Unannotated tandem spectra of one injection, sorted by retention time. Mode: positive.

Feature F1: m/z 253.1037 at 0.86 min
[103.027, 8%] [105.043, 14%] [120.055, 100%] [121.059, 7%] [131.025, 3%] [144.058, 3%] [149.036, 2%] [162.069, 2%] [166.065, 15%] [207.096, 2%] [236.113, 4%]

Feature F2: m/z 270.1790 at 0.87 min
[86.068, 4%] [98.033, 26%] [113.081, 4%] [136.038, 7%] [138.104, 9%] [141.078, 11%] [166.102, 14%] [176.097, 4%] [183.130, 63%] [184.134, 7%] [211.127, 100%] [212.129, 11%] [253.152, 5%] [270.179, 18%]

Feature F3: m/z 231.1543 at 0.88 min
[69.038, 8%] [70.034, 35%] [71.039, 3%] [72.050, 74%] [73.053, 2%] [84.999, 4%] [86.067, 100%] [87.071, 7%] [98.032, 2%] [116.045, 75%] [117.048, 3%] [132.077, 8%] [172.110, 3%]

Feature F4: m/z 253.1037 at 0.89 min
[103.027, 8%] [105.043, 32%] [106.047, 5%] [120.055, 100%] [121.059, 8%] [131.024, 5%] [134.073, 3%] [144.058, 4%] [149.037, 4%] [162.071, 2%] [166.065, 18%] [207.095, 2%] [218.100, 2%] [236.112, 15%]

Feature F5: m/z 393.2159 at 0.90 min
[86.067, 14%] [164.086, 43%] [196.078, 10%] [196.115, 21%] [198.094, 10%] [212.111, 31%] [216.106, 18%] [230.123, 100%] [231.126, 12%] [231.155, 10%] [309.169, 95%] [310.173, 12%] [339.182, 19%] [357.192, 37%]

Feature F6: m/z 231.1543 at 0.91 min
[69.038, 6%] [70.034, 22%] [72.050, 79%] [73.053, 3%] [86.067, 100%] [87.070, 4%] [116.045, 53%] [117.048, 4%] [118.061, 2%] [132.078, 7%] [172.113, 2%]

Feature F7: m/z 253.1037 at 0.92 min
[79.026, 4%] [103.026, 7%] [105.043, 100%] [106.046, 12%] [120.056, 61%] [121.058, 5%] [134.072, 7%] [156.056, 3%] [162.069, 3%] [166.065, 11%] [176.086, 3%] [218.101, 9%] [236.113, 44%] [237.117, 7%]

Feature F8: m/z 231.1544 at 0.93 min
[69.039, 4%] [70.034, 16%] [72.050, 78%] [84.015, 3%] [86.067, 100%] [87.071, 5%] [116.045, 47%] [117.047, 4%] [132.078, 7%] [172.112, 3%]

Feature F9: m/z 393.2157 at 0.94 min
[150.069, 25%] [164.085, 43%] [182.098, 17%] [188.050, 15%] [198.094, 20%] [212.111, 24%] [216.106, 54%] [230.123, 76%] [231.154, 12%] [263.161, 11%] [309.169, 100%] [310.171, 13%] [339.181, 19%] [357.192, 32%]

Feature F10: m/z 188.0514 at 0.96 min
[91.026, 22%] [115.028, 35%] [116.033, 7%] [117.033, 17%] [118.040, 100%] [119.043, 6%] [127.029, 2%] [142.042, 24%] [143.050, 69%] [144.057, 25%] [146.037, 27%] [147.041, 3%] [155.039, 4%] [170.039, 8%]

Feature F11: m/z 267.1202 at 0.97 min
[74.029, 23%] [103.027, 6%] [105.042, 3%] [120.055, 100%] [121.058, 10%] [131.024, 4%] [136.038, 6%] [146.037, 10%] [158.073, 3%] [166.066, 23%] [167.070, 3%] [176.087, 4%] [188.051, 4%] [221.111, 4%]

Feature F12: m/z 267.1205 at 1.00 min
[74.030, 18%] [91.026, 3%] [103.028, 5%] [105.043, 2%] [107.022, 3%] [120.055, 100%] [121.058, 10%] [131.025, 6%] [136.037, 7%] [146.036, 4%] [149.037, 3%] [158.075, 4%] [166.065, 29%] [176.088, 4%]

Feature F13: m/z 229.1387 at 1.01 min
[69.039, 5%] [70.034, 27%] [72.050, 8%] [84.015, 3%] [86.067, 73%] [116.045, 100%] [117.048, 3%]

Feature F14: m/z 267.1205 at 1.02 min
[74.029, 18%] [84.016, 3%] [91.024, 3%] [103.028, 7%] [120.055, 100%] [121.059, 8%] [131.025, 4%] [136.038, 6%] [146.037, 4%] [149.037, 2%] [158.076, 4%] [166.065, 25%] [176.086, 3%] [221.109, 2%]

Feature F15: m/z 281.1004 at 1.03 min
[88.010, 8%] [91.026, 9%] [103.027, 10%] [105.043, 7%] [120.056, 100%] [121.059, 8%] [130.041, 7%] [131.024, 6%] [157.044, 5%] [166.065, 15%] [172.055, 9%] [175.067, 21%] [182.040, 5%] [200.053, 15%]

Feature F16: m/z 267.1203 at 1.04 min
[74.029, 14%] [103.028, 5%] [120.055, 100%] [121.059, 7%] [131.025, 3%] [136.037, 9%] [146.038, 3%] [149.038, 4%] [158.074, 4%] [160.088, 3%] [166.066, 24%] [176.086, 4%]

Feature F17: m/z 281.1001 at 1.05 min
[88.011, 5%] [91.026, 8%] [103.027, 9%] [105.043, 6%] [120.056, 100%] [121.059, 6%] [130.040, 8%] [131.025, 4%] [166.065, 19%] [172.055, 8%] [175.067, 17%] [182.040, 6%] [190.069, 3%] [200.051, 16%]

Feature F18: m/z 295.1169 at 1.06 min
[84.015, 22%] [102.028, 6%] [103.029, 3%] [105.044, 2%] [120.056, 100%] [121.059, 8%] [131.024, 4%] [136.038, 24%] [149.038, 2%] [164.072, 70%] [165.075, 8%] [166.065, 31%] [186.072, 7%] [231.096, 10%]

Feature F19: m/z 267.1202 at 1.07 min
[74.030, 19%] [103.028, 5%] [105.042, 4%] [110.043, 4%] [120.055, 100%] [121.059, 9%] [130.039, 3%] [131.025, 7%] [136.038, 14%] [146.038, 3%] [149.036, 4%] [158.072, 4%] [160.088, 4%] [166.065, 31%]

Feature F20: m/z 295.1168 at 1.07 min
[84.015, 26%] [102.027, 6%] [103.028, 2%] [119.011, 3%] [120.055, 100%] [121.059, 9%] [131.025, 3%] [136.038, 56%] [149.040, 3%] [164.072, 70%] [165.073, 7%] [166.065, 35%] [186.072, 7%] [231.097, 10%]

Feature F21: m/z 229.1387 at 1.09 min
[70.034, 39%] [86.067, 51%] [116.045, 100%] [117.047, 3%]

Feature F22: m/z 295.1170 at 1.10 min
[84.015, 24%] [102.028, 7%] [119.009, 3%] [120.055, 100%] [121.058, 8%] [131.026, 3%] [136.038, 71%] [149.038, 3%] [164.072, 32%] [165.074, 3%] [166.066, 29%] [186.072, 8%] [231.096, 10%] [277.105, 2%]

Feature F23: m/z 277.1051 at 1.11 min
[84.014, 16%] [103.027, 5%] [105.042, 16%] [120.055, 100%] [130.041, 16%] [132.057, 20%] [142.042, 7%] [144.058, 25%] [149.001, 8%] [159.070, 50%] [160.073, 8%] [166.064, 8%] [170.039, 10%] [186.074, 7%]

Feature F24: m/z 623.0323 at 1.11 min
[289.931, 5%] [331.944, 8%] [351.951, 7%] [393.964, 16%] [395.957, 5%] [413.971, 13%] [415.966, 11%] [455.981, 16%] [475.990, 19%] [477.986, 34%] [540.004, 86%] [541.007, 10%] [558.016, 28%] [623.032, 100%]

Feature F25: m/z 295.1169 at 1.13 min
[84.015, 24%] [102.028, 6%] [119.010, 2%] [120.056, 100%] [121.059, 8%] [131.025, 3%] [136.038, 65%] [149.037, 4%] [164.072, 13%] [166.065, 30%] [167.069, 2%] [186.073, 8%] [231.096, 11%]

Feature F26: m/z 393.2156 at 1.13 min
[150.069, 13%] [164.086, 31%] [196.115, 11%] [212.111, 26%] [216.106, 13%] [230.123, 100%] [231.126, 15%] [263.162, 9%] [307.154, 24%] [309.170, 63%] [310.174, 10%] [339.181, 10%] [355.177, 16%] [357.192, 15%]

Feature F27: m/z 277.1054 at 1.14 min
[84.016, 27%] [86.067, 9%] [103.027, 12%] [105.043, 29%] [120.055, 100%] [130.040, 12%] [132.057, 45%] [142.042, 13%] [144.057, 55%] [145.043, 7%] [159.070, 73%] [160.075, 9%] [166.064, 16%] [170.039, 17%]

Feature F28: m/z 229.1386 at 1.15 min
[70.034, 33%] [71.037, 3%] [72.050, 34%] [86.067, 52%] [87.070, 2%] [116.045, 100%] [117.048, 5%]

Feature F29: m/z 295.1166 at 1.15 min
[84.015, 19%] [102.027, 7%] [103.027, 3%] [119.009, 2%] [120.055, 100%] [121.058, 8%] [131.025, 4%] [136.038, 65%] [149.037, 3%] [164.073, 8%] [166.065, 28%] [186.072, 7%] [231.097, 12%] [277.106, 3%]

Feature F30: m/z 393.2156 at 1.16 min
[86.067, 9%] [116.046, 8%] [150.069, 13%] [164.086, 33%] [196.115, 11%] [212.111, 26%] [216.105, 12%] [230.122, 100%] [231.127, 11%] [263.161, 11%] [307.153, 23%] [309.169, 50%] [355.176, 17%] [357.193, 16%]

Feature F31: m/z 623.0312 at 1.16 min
[289.930, 5%] [331.943, 8%] [351.951, 7%] [373.956, 4%] [393.963, 17%] [413.970, 10%] [415.966, 12%] [455.982, 15%] [475.990, 18%] [477.986, 30%] [540.003, 82%] [541.007, 8%] [558.016, 29%] [623.031, 100%]

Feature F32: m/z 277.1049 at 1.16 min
[105.042, 41%] [120.055, 80%] [130.042, 16%] [132.056, 63%] [133.059, 10%] [142.042, 14%] [144.058, 39%] [145.061, 9%] [149.001, 10%] [159.070, 100%] [160.073, 13%] [166.067, 13%] [170.038, 15%] [231.100, 8%]

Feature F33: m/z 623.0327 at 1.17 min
[289.931, 5%] [331.944, 10%] [351.953, 7%] [393.964, 19%] [413.971, 12%] [415.967, 13%] [455.984, 16%] [457.979, 6%] [475.988, 19%] [477.986, 28%] [540.003, 88%] [541.005, 12%] [558.015, 27%] [623.031, 100%]

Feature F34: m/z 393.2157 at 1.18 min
[150.069, 10%] [164.087, 25%] [194.099, 8%] [196.115, 9%] [212.111, 24%] [216.106, 10%] [230.123, 100%] [231.126, 15%] [307.154, 26%] [309.170, 48%] [310.171, 9%] [339.181, 7%] [355.177, 20%] [357.193, 14%]

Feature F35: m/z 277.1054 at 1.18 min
[84.015, 8%] [105.043, 42%] [120.056, 51%] [130.041, 20%] [132.056, 47%] [142.043, 15%] [144.058, 61%] [145.061, 11%] [149.002, 17%] [159.071, 100%] [160.073, 13%] [166.066, 10%] [170.040, 21%] [192.082, 10%]

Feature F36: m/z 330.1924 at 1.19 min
[70.033, 32%] [86.068, 34%] [102.027, 40%] [116.043, 15%] [120.056, 12%] [130.061, 11%] [132.078, 15%] [142.099, 13%] [155.059, 14%] [173.074, 44%] [183.131, 12%] [187.126, 11%] [217.100, 100%] [311.098, 13%]

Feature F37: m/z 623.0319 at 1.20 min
[289.931, 4%] [331.944, 7%] [351.953, 5%] [393.963, 17%] [413.970, 10%] [415.965, 12%] [455.982, 17%] [475.989, 16%] [477.985, 30%] [540.005, 86%] [541.006, 9%] [558.014, 25%] [623.032, 100%]

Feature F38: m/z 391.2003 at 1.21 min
[86.067, 7%] [116.045, 6%] [164.086, 24%] [194.100, 8%] [212.111, 20%] [216.107, 6%] [229.138, 6%] [230.123, 100%] [231.125, 11%] [307.154, 25%] [309.169, 28%] [355.177, 22%] [357.191, 8%] [373.190, 8%]

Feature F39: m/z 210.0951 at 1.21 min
[84.930, 10%] [94.001, 42%] [98.950, 5%] [103.023, 6%] [112.013, 100%] [113.017, 6%] [117.030, 4%] [120.058, 5%] [121.999, 65%] [126.029, 4%] [140.010, 42%] [159.012, 6%]

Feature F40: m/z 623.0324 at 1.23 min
[289.932, 4%] [331.944, 8%] [351.952, 6%] [393.964, 18%] [413.972, 9%] [415.966, 12%] [455.983, 14%] [457.977, 5%] [475.989, 18%] [477.986, 29%] [540.003, 83%] [541.007, 9%] [558.014, 28%] [623.032, 100%]

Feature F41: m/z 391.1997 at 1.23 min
[86.067, 7%] [116.045, 7%] [144.059, 10%] [164.086, 23%] [194.099, 9%] [196.115, 7%] [212.111, 20%] [216.105, 12%] [230.123, 100%] [231.127, 18%] [307.153, 28%] [309.168, 27%] [355.176, 30%] [357.191, 8%]

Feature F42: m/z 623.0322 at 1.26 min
[331.945, 9%] [351.951, 8%] [393.963, 16%] [413.970, 10%] [415.966, 11%] [455.983, 15%] [457.978, 4%] [475.989, 17%] [477.985, 28%] [478.987, 4%] [540.004, 80%] [541.007, 9%] [558.015, 26%] [623.032, 100%]

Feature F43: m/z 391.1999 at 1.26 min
[116.045, 11%] [150.069, 14%] [164.086, 17%] [194.099, 10%] [198.095, 10%] [212.111, 19%] [216.106, 24%] [230.123, 100%] [231.126, 13%] [307.154, 29%] [309.169, 32%] [339.179, 10%] [355.177, 25%] [357.191, 14%]

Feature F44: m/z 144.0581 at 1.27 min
[77.010, 4%] [89.010, 9%] [90.014, 4%] [91.025, 28%] [104.027, 6%] [115.029, 97%] [116.033, 19%] [117.033, 48%] [118.045, 13%] [127.029, 13%] [128.025, 24%] [129.030, 8%] [142.042, 22%] [144.057, 100%]

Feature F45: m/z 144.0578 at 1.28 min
[89.008, 5%] [90.016, 4%] [91.026, 24%] [95.021, 4%] [115.028, 58%] [116.030, 12%] [117.038, 35%] [118.037, 6%] [126.019, 2%] [127.029, 21%] [128.027, 17%] [129.029, 8%] [142.043, 13%] [144.057, 100%]

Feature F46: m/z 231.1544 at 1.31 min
[70.033, 7%] [72.050, 100%] [73.052, 3%] [86.067, 22%] [116.045, 15%] [132.078, 8%]

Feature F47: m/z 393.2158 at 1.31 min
[150.069, 49%] [164.086, 18%] [180.082, 18%] [182.098, 24%] [198.094, 33%] [212.112, 23%] [216.106, 100%] [230.122, 93%] [307.154, 29%] [309.169, 89%] [310.172, 16%] [339.182, 33%] [355.177, 25%] [357.192, 31%]

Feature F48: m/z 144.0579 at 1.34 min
[77.005, 4%] [89.011, 5%] [91.026, 25%] [102.020, 4%] [103.028, 11%] [115.029, 73%] [116.034, 15%] [117.033, 57%] [118.038, 8%] [127.030, 8%] [128.026, 30%] [129.023, 8%] [142.041, 25%] [144.057, 100%]

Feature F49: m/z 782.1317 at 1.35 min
[143.050, 2%] [144.058, 100%] [145.061, 11%] [161.086, 18%] [622.030, 22%] [623.031, 2%]

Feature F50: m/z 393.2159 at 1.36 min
[150.069, 56%] [164.086, 15%] [180.082, 20%] [182.098, 20%] [198.094, 35%] [210.096, 15%] [212.111, 17%] [216.106, 100%] [230.123, 56%] [307.154, 16%] [309.169, 87%] [339.181, 24%] [355.177, 14%] [357.193, 27%]

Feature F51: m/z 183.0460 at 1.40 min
[84.999, 19%] [95.022, 4%] [97.943, 6%] [99.018, 4%] [105.043, 7%] [109.038, 3%] [110.044, 3%] [113.937, 6%] [122.013, 5%] [124.026, 46%] [137.036, 100%] [138.041, 12%] [183.046, 31%]

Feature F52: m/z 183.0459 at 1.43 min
[83.034, 5%] [84.999, 22%] [95.023, 4%] [97.942, 6%] [109.002, 5%] [113.938, 4%] [118.915, 4%] [123.018, 3%] [124.027, 41%] [124.999, 5%] [137.036, 100%] [138.039, 10%] [158.948, 4%] [183.046, 32%]

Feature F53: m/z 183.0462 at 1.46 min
[85.000, 12%] [97.940, 10%] [103.027, 7%] [109.038, 5%] [120.057, 8%] [121.056, 5%] [122.049, 6%] [124.027, 35%] [136.969, 6%] [137.036, 100%] [138.041, 10%] [183.046, 36%]

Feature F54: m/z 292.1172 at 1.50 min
[103.026, 4%] [120.056, 13%] [130.040, 7%] [132.057, 12%] [144.059, 10%] [146.037, 43%] [147.041, 6%] [159.070, 16%] [160.054, 4%] [170.041, 8%] [184.114, 4%] [188.051, 100%] [189.054, 7%] [205.078, 8%]

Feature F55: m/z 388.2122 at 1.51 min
[116.045, 10%] [144.043, 11%] [164.085, 17%] [172.076, 15%] [175.098, 10%] [186.092, 21%] [212.111, 24%] [215.121, 10%] [229.137, 8%] [230.123, 100%] [242.083, 9%] [307.153, 42%] [355.178, 26%] [388.211, 13%]

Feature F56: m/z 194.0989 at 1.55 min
[77.009, 2%] [79.025, 13%] [95.021, 6%] [103.027, 16%] [104.030, 3%] [105.018, 4%] [105.043, 100%] [106.046, 8%] [126.981, 2%] [134.074, 2%] [135.020, 3%]

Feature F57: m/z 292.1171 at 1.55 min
[115.025, 4%] [118.040, 8%] [120.057, 10%] [130.041, 6%] [132.055, 10%] [144.057, 13%] [146.037, 55%] [147.041, 4%] [159.071, 19%] [170.041, 9%] [188.051, 100%] [189.055, 8%] [205.079, 7%] [221.149, 5%]

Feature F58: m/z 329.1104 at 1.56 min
[72.050, 8%] [86.067, 26%] [110.046, 14%] [112.059, 7%] [128.058, 14%] [129.081, 10%] [150.071, 6%] [154.103, 6%] [185.023, 9%] [191.081, 6%] [250.147, 7%] [267.107, 12%] [311.100, 46%] [329.110, 100%]

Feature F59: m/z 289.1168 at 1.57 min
[81.040, 8%] [84.999, 5%] [109.001, 9%] [109.038, 14%] [127.052, 7%] [130.039, 8%] [132.057, 8%] [144.060, 13%] [146.037, 45%] [159.069, 10%] [170.039, 5%] [186.095, 10%] [188.051, 100%] [205.076, 6%]

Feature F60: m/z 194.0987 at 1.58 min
[77.008, 5%] [79.024, 17%] [95.020, 4%] [103.027, 30%] [105.020, 4%] [105.043, 100%] [106.046, 7%] [107.023, 3%] [135.019, 2%]

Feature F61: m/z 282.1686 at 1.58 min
[95.033, 56%] [109.049, 31%] [110.046, 39%] [122.047, 34%] [124.062, 100%] [137.046, 12%] [152.074, 44%] [156.055, 14%] [165.082, 73%] [166.088, 12%] [179.097, 17%] [237.143, 14%] [238.177, 46%] [282.168, 93%]

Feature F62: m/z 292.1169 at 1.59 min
[115.026, 3%] [118.040, 5%] [120.056, 7%] [130.041, 8%] [132.057, 10%] [144.057, 13%] [146.037, 50%] [147.037, 3%] [158.063, 3%] [159.071, 17%] [170.040, 9%] [188.052, 100%] [189.056, 17%] [205.080, 8%]

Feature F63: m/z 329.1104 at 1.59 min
[84.051, 8%] [86.067, 25%] [101.041, 7%] [110.044, 10%] [120.056, 8%] [147.098, 7%] [158.069, 7%] [184.040, 13%] [231.117, 8%] [235.041, 6%] [267.104, 21%] [311.099, 45%] [315.144, 7%] [329.111, 100%]

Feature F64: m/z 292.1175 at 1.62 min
[84.014, 10%] [84.052, 8%] [105.044, 10%] [115.027, 6%] [120.057, 15%] [130.041, 12%] [132.055, 12%] [143.046, 6%] [144.059, 13%] [146.038, 69%] [147.041, 8%] [159.072, 13%] [188.051, 100%] [205.076, 10%]

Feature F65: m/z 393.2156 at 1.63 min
[116.046, 11%] [120.056, 11%] [150.068, 46%] [164.086, 22%] [180.082, 10%] [198.094, 14%] [210.095, 10%] [212.111, 24%] [216.106, 46%] [230.123, 100%] [231.126, 12%] [307.154, 29%] [309.170, 55%] [355.176, 22%]

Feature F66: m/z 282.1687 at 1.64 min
[83.030, 10%] [95.033, 54%] [97.049, 14%] [107.034, 14%] [109.036, 12%] [110.045, 35%] [122.047, 25%] [124.062, 100%] [125.067, 7%] [142.099, 8%] [156.056, 20%] [168.055, 12%] [236.161, 7%] [282.168, 13%]

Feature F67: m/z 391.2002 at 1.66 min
[86.067, 9%] [150.068, 24%] [164.086, 14%] [198.094, 9%] [212.109, 16%] [216.105, 35%] [230.122, 100%] [231.125, 15%] [242.087, 9%] [248.134, 8%] [307.154, 35%] [309.169, 36%] [339.180, 12%] [355.176, 26%]

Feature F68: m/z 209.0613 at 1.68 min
[70.034, 7%] [79.027, 5%] [98.030, 6%] [103.026, 14%] [105.016, 6%] [105.043, 100%] [106.047, 8%] [110.044, 5%] [125.032, 4%] [137.033, 6%] [148.091, 21%] [165.033, 4%]

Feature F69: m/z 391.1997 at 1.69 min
[86.068, 8%] [150.069, 22%] [164.086, 19%] [198.095, 9%] [212.110, 22%] [216.106, 25%] [230.123, 100%] [231.127, 15%] [242.086, 9%] [307.152, 41%] [309.169, 37%] [339.181, 10%] [355.177, 34%] [373.192, 6%]

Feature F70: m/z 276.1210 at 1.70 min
[86.067, 3%] [118.040, 7%] [120.056, 3%] [130.040, 9%] [132.056, 10%] [144.058, 11%] [146.037, 57%] [147.040, 6%] [159.069, 10%] [170.041, 3%] [184.056, 3%] [188.052, 100%] [189.055, 9%] [205.077, 6%]

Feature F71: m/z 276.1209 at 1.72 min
[86.067, 4%] [118.040, 8%] [130.041, 7%] [132.056, 10%] [142.042, 4%] [144.059, 16%] [146.037, 63%] [147.040, 6%] [149.001, 4%] [159.071, 13%] [170.039, 9%] [188.051, 100%] [189.055, 8%] [205.079, 5%]

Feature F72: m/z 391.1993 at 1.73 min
[116.044, 16%] [128.083, 9%] [150.068, 13%] [164.084, 14%] [182.098, 8%] [212.110, 28%] [216.107, 19%] [230.123, 100%] [231.127, 15%] [242.086, 9%] [248.134, 14%] [307.154, 41%] [309.169, 18%] [355.178, 33%]

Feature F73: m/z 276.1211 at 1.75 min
[118.039, 12%] [130.042, 5%] [132.056, 5%] [143.049, 3%] [144.058, 14%] [146.037, 59%] [147.041, 6%] [159.070, 12%] [170.040, 9%] [188.051, 100%] [189.055, 8%] [205.078, 5%]

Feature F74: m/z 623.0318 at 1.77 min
[289.931, 6%] [331.943, 10%] [351.953, 7%] [393.963, 17%] [413.970, 13%] [415.965, 14%] [455.982, 16%] [457.979, 6%] [475.989, 17%] [477.986, 31%] [540.003, 86%] [541.006, 8%] [558.014, 26%] [623.032, 100%]

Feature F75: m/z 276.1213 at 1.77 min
[118.039, 8%] [130.041, 8%] [132.056, 7%] [142.042, 2%] [144.058, 12%] [146.037, 56%] [147.041, 4%] [158.062, 3%] [159.071, 14%] [170.039, 7%] [188.051, 100%] [189.055, 12%] [205.079, 5%]

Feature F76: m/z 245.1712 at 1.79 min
[69.039, 13%] [84.049, 2%] [84.999, 52%] [86.003, 2%] [86.067, 100%] [87.071, 5%] [129.055, 2%] [132.079, 6%] [144.077, 5%] [187.079, 2%]

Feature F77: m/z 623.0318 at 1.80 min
[331.945, 7%] [351.951, 6%] [353.946, 6%] [393.963, 16%] [413.970, 11%] [415.964, 11%] [455.983, 15%] [457.980, 5%] [475.989, 18%] [477.985, 26%] [540.004, 80%] [541.007, 9%] [558.015, 25%] [623.032, 100%]

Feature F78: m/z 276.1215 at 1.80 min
[86.067, 3%] [118.042, 5%] [130.040, 8%] [132.056, 6%] [142.043, 5%] [144.057, 23%] [146.038, 53%] [147.039, 5%] [149.037, 4%] [159.072, 12%] [170.040, 11%] [188.051, 100%] [189.055, 12%] [205.080, 9%]

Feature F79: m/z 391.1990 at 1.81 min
[86.068, 11%] [116.044, 15%] [120.054, 24%] [150.067, 10%] [194.064, 10%] [201.026, 15%] [212.110, 24%] [229.139, 10%] [230.123, 100%] [231.126, 21%] [242.086, 10%] [307.154, 42%] [355.178, 61%] [373.192, 12%]

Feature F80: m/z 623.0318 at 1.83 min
[331.944, 6%] [351.950, 5%] [353.948, 4%] [393.964, 15%] [413.971, 9%] [415.965, 10%] [455.981, 14%] [457.977, 4%] [475.987, 18%] [477.986, 29%] [540.004, 84%] [541.005, 9%] [558.016, 25%] [623.032, 100%]

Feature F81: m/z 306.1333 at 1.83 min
[86.067, 4%] [97.038, 4%] [118.040, 7%] [129.045, 4%] [130.040, 7%] [132.056, 7%] [144.059, 14%] [146.038, 38%] [159.069, 11%] [170.038, 7%] [188.051, 100%] [188.110, 8%] [189.054, 8%] [205.080, 11%]

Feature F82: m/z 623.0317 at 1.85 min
[289.932, 6%] [331.944, 8%] [351.951, 6%] [353.947, 4%] [393.966, 16%] [413.970, 10%] [415.964, 10%] [455.983, 15%] [475.989, 18%] [477.985, 32%] [540.004, 82%] [541.007, 9%] [558.015, 25%] [623.032, 100%]

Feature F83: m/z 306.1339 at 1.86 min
[74.030, 4%] [85.010, 3%] [86.068, 7%] [120.056, 3%] [130.041, 6%] [132.056, 8%] [144.058, 17%] [146.037, 28%] [159.070, 11%] [170.039, 4%] [188.052, 100%] [188.110, 7%] [189.053, 9%] [205.080, 6%]

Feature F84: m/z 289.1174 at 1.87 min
[81.041, 16%] [84.052, 15%] [86.068, 18%] [97.036, 12%] [99.017, 10%] [104.041, 9%] [109.002, 15%] [109.038, 22%] [127.052, 15%] [130.061, 30%] [144.058, 12%] [144.075, 14%] [172.077, 100%] [173.081, 13%]

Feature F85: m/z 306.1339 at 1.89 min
[86.067, 8%] [97.037, 7%] [113.034, 5%] [128.083, 6%] [130.041, 12%] [143.048, 9%] [144.057, 11%] [146.037, 34%] [159.070, 13%] [170.037, 7%] [188.051, 100%] [188.111, 6%] [189.055, 11%] [205.078, 9%]

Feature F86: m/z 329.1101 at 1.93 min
[86.066, 17%] [88.083, 8%] [110.046, 7%] [124.052, 6%] [144.033, 6%] [179.025, 7%] [185.022, 11%] [187.126, 9%] [207.062, 6%] [267.104, 16%] [269.090, 11%] [311.099, 36%] [327.092, 34%] [329.111, 100%]

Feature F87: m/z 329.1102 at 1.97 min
[70.033, 10%] [86.068, 19%] [110.046, 8%] [112.060, 9%] [129.079, 9%] [155.096, 8%] [163.076, 8%] [185.021, 9%] [265.088, 8%] [267.108, 16%] [269.088, 10%] [311.101, 46%] [327.094, 34%] [329.108, 100%]

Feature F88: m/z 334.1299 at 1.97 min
[84.014, 5%] [130.041, 23%] [132.057, 11%] [144.059, 6%] [146.037, 32%] [159.070, 20%] [160.073, 5%] [170.040, 8%] [187.069, 6%] [188.051, 100%] [189.054, 11%] [205.079, 9%] [225.085, 11%] [270.109, 12%]

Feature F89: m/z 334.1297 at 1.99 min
[84.014, 10%] [102.028, 7%] [130.041, 21%] [132.056, 12%] [144.059, 8%] [146.038, 24%] [147.041, 5%] [159.071, 21%] [170.039, 12%] [188.052, 100%] [189.056, 11%] [205.080, 9%] [225.086, 9%] [270.111, 12%]

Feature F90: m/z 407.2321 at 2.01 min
[86.066, 20%] [164.085, 53%] [194.098, 16%] [196.114, 21%] [212.110, 37%] [213.116, 10%] [230.122, 100%] [231.127, 18%] [245.170, 15%] [323.185, 69%] [324.188, 24%] [353.197, 16%] [371.209, 34%] [389.221, 8%]

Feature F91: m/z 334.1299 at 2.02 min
[84.015, 11%] [86.067, 7%] [120.055, 8%] [125.045, 7%] [130.042, 19%] [132.057, 18%] [146.038, 28%] [153.045, 7%] [159.070, 10%] [170.039, 10%] [188.052, 100%] [189.058, 14%] [205.079, 13%] [270.112, 14%]

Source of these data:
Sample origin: Gymnopilus sapineus
Acquired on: impact HD
Study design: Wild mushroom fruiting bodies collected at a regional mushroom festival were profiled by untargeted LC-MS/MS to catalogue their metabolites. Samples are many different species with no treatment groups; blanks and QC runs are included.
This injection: setting: wild collected, mushroom festival, rural; extract: methanol; material: mushroom fruiting body tissue
Title: Mount Pisgah Mushrooms 2019 Samples
Accession: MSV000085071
